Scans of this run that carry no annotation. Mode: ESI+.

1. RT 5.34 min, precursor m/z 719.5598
mz: [719.570, 702.562, 185.076, 184.074]
intensity: [15, 86, 15, 100]

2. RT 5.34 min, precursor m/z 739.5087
mz: [739.512, 719.571, 702.562, 684.557, 680.444, 614.167, 556.451, 185.076, 184.073, 162.956]
intensity: [100, 15, 30, 1, 16, 1, 1, 1, 11, 2]

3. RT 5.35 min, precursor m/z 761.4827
mz: [761.487, 759.573, 739.511, 703.567, 702.568, 701.559, 680.439, 632.335, 219.174, 184.073]
intensity: [21, 36, 40, 12, 13, 100, 13, 12, 31, 43]

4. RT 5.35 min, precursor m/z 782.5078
mz: [782.509, 761.579, 761.483, 759.567, 723.537, 703.564, 701.558, 632.333, 219.174, 184.074]
intensity: [59, 48, 37, 26, 23, 23, 88, 21, 74, 100]

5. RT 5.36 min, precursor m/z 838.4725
mz: [838.474, 824.578, 824.508, 806.567, 782.570, 184.073]
intensity: [49, 100, 24, 7, 11, 12]

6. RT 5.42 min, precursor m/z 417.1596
mz: [417.158, 366.372, 349.345, 335.181, 331.335]
intensity: [38, 100, 18, 5, 12]

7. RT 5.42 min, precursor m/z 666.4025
mz: [666.401, 623.354, 621.346]
intensity: [10, 16, 100]

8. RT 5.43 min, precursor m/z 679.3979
mz: [679.392, 670.466, 653.438, 340.355, 119.085, 59.062]
intensity: [72, 27, 100, 5, 5, 7]

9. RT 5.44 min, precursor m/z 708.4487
mz: [708.446, 701.559, 621.346, 184.074, 88.113]
intensity: [52, 100, 4, 84, 9]

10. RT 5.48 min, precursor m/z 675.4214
mz: [675.420, 653.576, 653.479, 653.441, 617.501, 617.182, 616.175, 615.183, 571.173, 184.073]
intensity: [100, 1, 2, 14, 1, 6, 16, 9, 1, 10]

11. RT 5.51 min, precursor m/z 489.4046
mz: [489.406, 447.383, 447.346, 433.365, 429.401, 429.373, 366.373, 165.091, 149.024, 59.062]
intensity: [25, 26, 73, 19, 8, 100, 10, 26, 47, 7]

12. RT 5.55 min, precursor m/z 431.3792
mz: [431.379, 393.289, 352.358, 167.096, 167.071, 166.094, 165.090, 151.028, 150.027, 149.022]
intensity: [100, 7, 8, 3, 5, 10, 11, 6, 6, 5]

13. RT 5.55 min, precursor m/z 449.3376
mz: [449.340, 431.379, 167.098, 166.094, 165.093, 59.063]
intensity: [27, 100, 5, 8, 8, 68]

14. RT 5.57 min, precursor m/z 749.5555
mz: [749.554, 727.571, 691.564, 690.483, 668.437, 566.489, 184.073]
intensity: [100, 78, 4, 21, 4, 13, 18]

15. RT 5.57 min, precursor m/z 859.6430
mz: [859.638, 749.553, 690.481, 566.488, 469.362, 469.328, 413.265]
intensity: [25, 47, 16, 11, 14, 8, 100]

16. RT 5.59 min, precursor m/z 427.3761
mz: [410.294, 315.259, 203.127, 185.117, 165.089, 139.111, 121.105, 121.098, 71.087, 59.064]
intensity: [86, 55, 100, 5, 10, 14, 8, 37, 6, 15]

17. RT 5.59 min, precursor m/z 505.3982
mz: [505.399, 451.379, 436.337, 409.332, 391.321, 391.282, 307.233, 219.139, 165.090, 59.062]
intensity: [64, 61, 47, 29, 18, 22, 10, 13, 11, 100]

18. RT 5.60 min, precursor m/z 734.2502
mz: [711.542, 674.227, 652.468, 616.177, 528.475]
intensity: [100, 6, 46, 34, 36]

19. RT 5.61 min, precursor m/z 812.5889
mz: [812.600, 780.552, 776.518, 754.535, 184.074]
intensity: [14, 100, 5, 19, 25]

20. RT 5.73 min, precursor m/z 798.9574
mz: [781.555, 391.285, 185.076, 184.074]
intensity: [100, 4, 7, 44]

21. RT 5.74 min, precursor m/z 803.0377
mz: [786.530, 785.529, 221.180, 220.178, 219.175]
intensity: [7, 12, 4, 50, 100]

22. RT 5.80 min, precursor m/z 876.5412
mz: [876.551, 817.477, 780.552, 693.484, 184.073]
intensity: [100, 14, 31, 15, 18]

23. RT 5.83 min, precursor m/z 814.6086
mz: [814.604, 804.552, 756.553, 184.074]
intensity: [19, 17, 100, 19]

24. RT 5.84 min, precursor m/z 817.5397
mz: [817.544, 814.604, 814.532, 759.563, 756.553, 744.455, 688.395, 219.174, 184.074, 179.106]
intensity: [100, 12, 6, 12, 96, 13, 4, 53, 15, 10]

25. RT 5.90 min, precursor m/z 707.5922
mz: [707.587, 703.575, 186.078, 185.076, 184.074, 125.001]
intensity: [100, 6, 14, 11, 98, 6]

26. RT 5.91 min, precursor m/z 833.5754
mz: [833.579, 831.573, 185.076, 184.074]
intensity: [91, 100, 7, 37]

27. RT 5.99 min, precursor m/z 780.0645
mz: [768.553, 184.073]
intensity: [100, 75]

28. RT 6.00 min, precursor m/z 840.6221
mz: [840.620, 788.523, 782.569, 647.502, 184.073]
intensity: [20, 10, 100, 11, 12]

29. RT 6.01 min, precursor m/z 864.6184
mz: [864.620, 806.568, 782.567, 184.073]
intensity: [21, 100, 22, 14]

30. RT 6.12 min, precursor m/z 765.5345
mz: [765.543, 757.555, 756.554, 624.506, 184.073]
intensity: [12, 100, 9, 5, 26]

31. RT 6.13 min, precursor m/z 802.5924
mz: [802.595, 800.580, 794.568, 766.565, 219.176, 184.074]
intensity: [60, 19, 100, 12, 7, 19]

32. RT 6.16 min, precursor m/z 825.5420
mz: [825.550, 806.567, 623.503, 550.329, 496.340, 478.330, 184.073, 125.001]
intensity: [5, 100, 7, 14, 6, 12, 88, 6]

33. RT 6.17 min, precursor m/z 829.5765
mz: [825.544, 770.479, 769.474, 646.487, 645.484, 624.509, 623.500, 146.981]
intensity: [8, 100, 41, 83, 46, 8, 5, 4]

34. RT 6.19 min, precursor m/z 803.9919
mz: [784.573, 783.572, 782.568, 745.478, 717.588, 621.480, 184.074]
intensity: [14, 42, 38, 6, 19, 7, 100]

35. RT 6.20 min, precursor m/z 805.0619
mz: [785.573, 784.571, 783.569, 782.567, 746.477, 745.477, 622.483, 621.483, 185.075, 184.073]
intensity: [7, 31, 63, 57, 13, 28, 11, 29, 5, 100]

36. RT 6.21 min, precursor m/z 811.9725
mz: [809.579, 807.580, 806.571, 783.568, 782.565, 627.533, 187.080, 186.078, 185.076, 184.073]
intensity: [19, 9, 16, 9, 14, 17, 7, 31, 32, 100]

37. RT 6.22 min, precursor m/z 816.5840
mz: [816.587, 812.596, 811.591, 810.580, 808.569, 807.568, 783.570, 782.568, 758.566, 184.073]
intensity: [100, 11, 39, 10, 13, 13, 49, 55, 19, 62]

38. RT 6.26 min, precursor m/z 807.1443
mz: [185.077, 184.074]
intensity: [7, 100]

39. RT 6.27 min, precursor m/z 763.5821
mz: [763.584, 758.567, 184.073, 125.000]
intensity: [21, 39, 100, 7]

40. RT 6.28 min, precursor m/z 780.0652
mz: [763.588, 760.575, 759.574, 758.572, 721.481, 623.506, 185.076, 184.073]
intensity: [30, 54, 100, 84, 7, 4, 7, 57]

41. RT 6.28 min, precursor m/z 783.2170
mz: [781.064, 185.076, 184.961, 184.073, 125.000]
intensity: [9, 18, 5, 100, 7]

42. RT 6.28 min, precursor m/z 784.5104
mz: [782.061, 186.078, 185.076, 184.073]
intensity: [7, 13, 35, 100]

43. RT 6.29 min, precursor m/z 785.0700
mz: [186.078, 185.077, 184.074]
intensity: [12, 27, 100]

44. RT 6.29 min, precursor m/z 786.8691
mz: [187.081, 186.078, 185.077, 184.074]
intensity: [7, 33, 39, 100]

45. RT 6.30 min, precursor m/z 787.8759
mz: [785.577, 783.572, 782.571, 759.562, 758.569, 187.081, 186.078, 185.077, 184.074]
intensity: [91, 12, 30, 5, 28, 15, 48, 49, 100]

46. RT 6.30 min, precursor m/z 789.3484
mz: [787.586, 786.582, 785.572, 782.571, 759.573, 758.570, 478.333, 186.077, 185.077, 184.073]
intensity: [100, 38, 5, 9, 4, 9, 7, 6, 5, 13]

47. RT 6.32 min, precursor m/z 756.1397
mz: [184.073]
intensity: [100]

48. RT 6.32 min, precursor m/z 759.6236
mz: [757.142, 497.342, 185.075, 184.960, 184.864, 184.073, 125.000]
intensity: [19, 4, 34, 8, 4, 100, 10]

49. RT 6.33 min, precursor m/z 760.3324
mz: [758.142, 186.078, 185.076, 184.073, 125.000]
intensity: [7, 14, 36, 100, 4]

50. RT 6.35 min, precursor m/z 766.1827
mz: [764.524, 758.565, 625.510, 624.506, 623.502, 581.541, 580.536, 579.534, 184.073]
intensity: [53, 26, 44, 21, 100, 13, 29, 49, 8]

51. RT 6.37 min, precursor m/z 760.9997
mz: [186.078, 185.076, 184.073]
intensity: [15, 35, 100]

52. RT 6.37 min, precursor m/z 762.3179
mz: [760.571, 187.080, 186.077, 185.076, 184.073]
intensity: [64, 5, 30, 38, 100]

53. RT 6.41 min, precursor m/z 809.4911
mz: [806.994, 185.076, 184.073, 125.000]
intensity: [12, 28, 100, 6]

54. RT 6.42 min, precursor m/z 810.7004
mz: [807.990, 186.078, 185.077, 184.073]
intensity: [8, 13, 36, 100]

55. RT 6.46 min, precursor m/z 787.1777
mz: [784.583, 186.078, 185.077, 184.074]
intensity: [8, 12, 24, 100]

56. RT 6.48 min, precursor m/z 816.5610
mz: [808.584, 790.573, 758.569, 675.536, 649.518, 184.073]
intensity: [16, 66, 100, 27, 12, 43]

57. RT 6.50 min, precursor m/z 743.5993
mz: [743.600, 716.525, 602.522, 601.516, 575.503, 184.073]
intensity: [21, 29, 100, 8, 65, 12]

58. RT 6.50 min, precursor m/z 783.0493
mz: [185.077, 184.074]
intensity: [5, 100]

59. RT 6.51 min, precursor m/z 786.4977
mz: [784.069, 186.078, 185.077, 184.074]
intensity: [7, 13, 34, 100]

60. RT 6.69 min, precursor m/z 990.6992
mz: [990.701, 860.617, 814.678, 797.646, 197.081, 184.073]
intensity: [100, 56, 2, 2, 28, 5]

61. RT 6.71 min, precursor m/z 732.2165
mz: [185.076, 184.073]
intensity: [8, 100]

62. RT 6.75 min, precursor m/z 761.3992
mz: [759.153, 185.076, 184.961, 184.074, 125.000]
intensity: [15, 27, 7, 100, 8]

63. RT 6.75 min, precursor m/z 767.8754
mz: [761.586, 626.522, 185.077, 184.074, 125.000]
intensity: [32, 8, 12, 100, 4]

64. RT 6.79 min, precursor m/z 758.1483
mz: [184.073]
intensity: [100]

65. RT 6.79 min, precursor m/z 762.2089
mz: [760.145, 759.575, 186.078, 185.076, 184.073, 125.000]
intensity: [4, 4, 9, 33, 100, 5]

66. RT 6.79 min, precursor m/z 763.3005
mz: [761.583, 186.078, 185.077, 184.074]
intensity: [5, 17, 32, 100]

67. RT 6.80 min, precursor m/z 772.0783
mz: [763.595, 761.588, 760.581, 186.078, 185.077, 184.074]
intensity: [100, 6, 7, 10, 13, 52]

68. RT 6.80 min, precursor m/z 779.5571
mz: [772.581, 771.604, 763.596, 761.592, 760.588, 504.343, 184.073]
intensity: [100, 17, 54, 12, 18, 5, 36]

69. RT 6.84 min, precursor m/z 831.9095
mz: [812.603, 811.600, 810.597, 792.584, 773.505, 651.532, 649.515, 184.073]
intensity: [16, 100, 90, 96, 14, 31, 13, 48]

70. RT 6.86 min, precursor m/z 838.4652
mz: [836.605, 186.078, 185.076, 184.074]
intensity: [100, 8, 14, 45]

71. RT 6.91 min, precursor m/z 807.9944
mz: [788.607, 787.603, 786.598, 625.515, 185.076, 184.073]
intensity: [24, 100, 86, 4, 9, 93]

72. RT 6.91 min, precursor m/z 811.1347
mz: [809.003, 808.001, 185.076, 184.961, 184.073, 125.000]
intensity: [7, 5, 15, 4, 100, 9]

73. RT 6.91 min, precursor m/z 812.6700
mz: [810.005, 186.078, 185.076, 184.073, 125.000]
intensity: [11, 17, 38, 100, 5]

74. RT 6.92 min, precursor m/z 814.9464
mz: [187.080, 186.077, 185.076, 184.073]
intensity: [8, 36, 43, 100]

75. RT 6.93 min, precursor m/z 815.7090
mz: [813.020, 810.597, 787.608, 786.597, 187.080, 186.077, 185.076, 184.073]
intensity: [5, 12, 5, 11, 13, 47, 46, 100]

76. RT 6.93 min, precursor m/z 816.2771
mz: [814.612, 812.613, 811.606, 810.594, 787.597, 786.609, 187.080, 186.078, 185.077, 184.073]
intensity: [100, 5, 15, 23, 14, 33, 9, 23, 16, 44]

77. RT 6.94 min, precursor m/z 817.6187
mz: [817.613, 815.615, 815.574, 814.605, 810.598, 787.600, 786.599, 526.325, 506.354, 502.328]
intensity: [48, 100, 10, 19, 19, 8, 15, 12, 20, 14]

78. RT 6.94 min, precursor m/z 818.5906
mz: [810.598, 677.547, 184.073]
intensity: [100, 4, 17]

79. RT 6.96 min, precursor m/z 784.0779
mz: [185.076, 184.073]
intensity: [9, 100]

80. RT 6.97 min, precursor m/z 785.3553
mz: [783.571, 185.077, 184.073]
intensity: [9, 5, 100]

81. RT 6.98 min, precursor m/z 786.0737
mz: [784.083, 524.371, 185.168, 185.067, 184.961, 184.074, 125.000]
intensity: [19, 6, 4, 5, 7, 100, 8]

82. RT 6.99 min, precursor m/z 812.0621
mz: [185.076, 184.073, 125.000]
intensity: [24, 100, 5]

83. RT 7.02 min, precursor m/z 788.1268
mz: [186.078, 185.077, 184.074, 125.000]
intensity: [6, 29, 100, 5]

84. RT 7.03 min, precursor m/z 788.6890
mz: [786.081, 186.078, 185.077, 184.074]
intensity: [10, 19, 42, 100]

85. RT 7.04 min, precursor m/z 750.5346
mz: [750.542, 609.522, 510.296, 387.289, 364.260, 184.072]
intensity: [100, 12, 2, 36, 16, 2]

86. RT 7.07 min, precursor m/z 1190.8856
mz: [820.617, 810.600, 809.583, 808.581, 787.602, 786.599, 184.073]
intensity: [100, 6, 11, 23, 11, 23, 17]

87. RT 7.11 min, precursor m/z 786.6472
mz: [784.080, 524.369, 185.167, 185.066, 184.960, 184.073, 125.000]
intensity: [19, 6, 5, 6, 7, 100, 7]

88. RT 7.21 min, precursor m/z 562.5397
mz: [562.539, 545.467, 527.477, 527.448, 517.461, 363.307, 201.090, 195.123, 133.082, 89.063]
intensity: [100, 10, 6, 15, 46, 5, 6, 39, 5, 3]

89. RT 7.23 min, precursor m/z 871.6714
mz: [871.670, 836.615, 813.617, 184.073]
intensity: [12, 100, 48, 60]

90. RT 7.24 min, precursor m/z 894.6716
mz: [894.666, 836.614, 813.617, 184.073]
intensity: [20, 100, 19, 12]

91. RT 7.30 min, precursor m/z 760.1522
mz: [579.534, 184.073]
intensity: [59, 100]

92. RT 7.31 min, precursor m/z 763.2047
mz: [761.156, 185.076, 184.073, 125.000]
intensity: [5, 17, 100, 5]

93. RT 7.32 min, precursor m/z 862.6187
mz: [862.631, 785.651, 785.586, 184.073]
intensity: [100, 19, 4, 29]

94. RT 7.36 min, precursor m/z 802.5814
mz: [800.614, 385.273, 185.076, 184.073]
intensity: [100, 5, 5, 49]

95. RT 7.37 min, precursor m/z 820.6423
mz: [802.621, 762.599, 184.073]
intensity: [54, 100, 56]

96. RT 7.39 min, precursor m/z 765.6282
mz: [752.554, 611.536, 580.533, 392.292, 361.273, 307.299, 294.315, 186.077, 185.077, 184.073]
intensity: [100, 20, 4, 32, 58, 5, 6, 14, 17, 52]

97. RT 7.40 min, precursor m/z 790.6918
mz: [788.089, 186.078, 185.076, 184.073]
intensity: [8, 14, 38, 100]

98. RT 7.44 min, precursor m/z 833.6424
mz: [833.647, 774.575, 774.515, 754.574, 650.584, 650.519, 613.553, 184.073]
intensity: [100, 17, 2, 7, 10, 2, 31, 6]

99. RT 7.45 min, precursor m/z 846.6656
mz: [846.658, 788.616, 184.073]
intensity: [25, 100, 13]

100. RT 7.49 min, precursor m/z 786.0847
mz: [782.571, 184.073]
intensity: [23, 100]

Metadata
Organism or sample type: Mus musculus
Study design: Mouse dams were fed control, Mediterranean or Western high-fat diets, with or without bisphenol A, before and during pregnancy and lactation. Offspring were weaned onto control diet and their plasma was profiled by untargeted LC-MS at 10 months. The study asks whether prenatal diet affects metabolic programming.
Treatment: maternal Western diet plus BPA
Time: 10 months
Material: plasma
Study: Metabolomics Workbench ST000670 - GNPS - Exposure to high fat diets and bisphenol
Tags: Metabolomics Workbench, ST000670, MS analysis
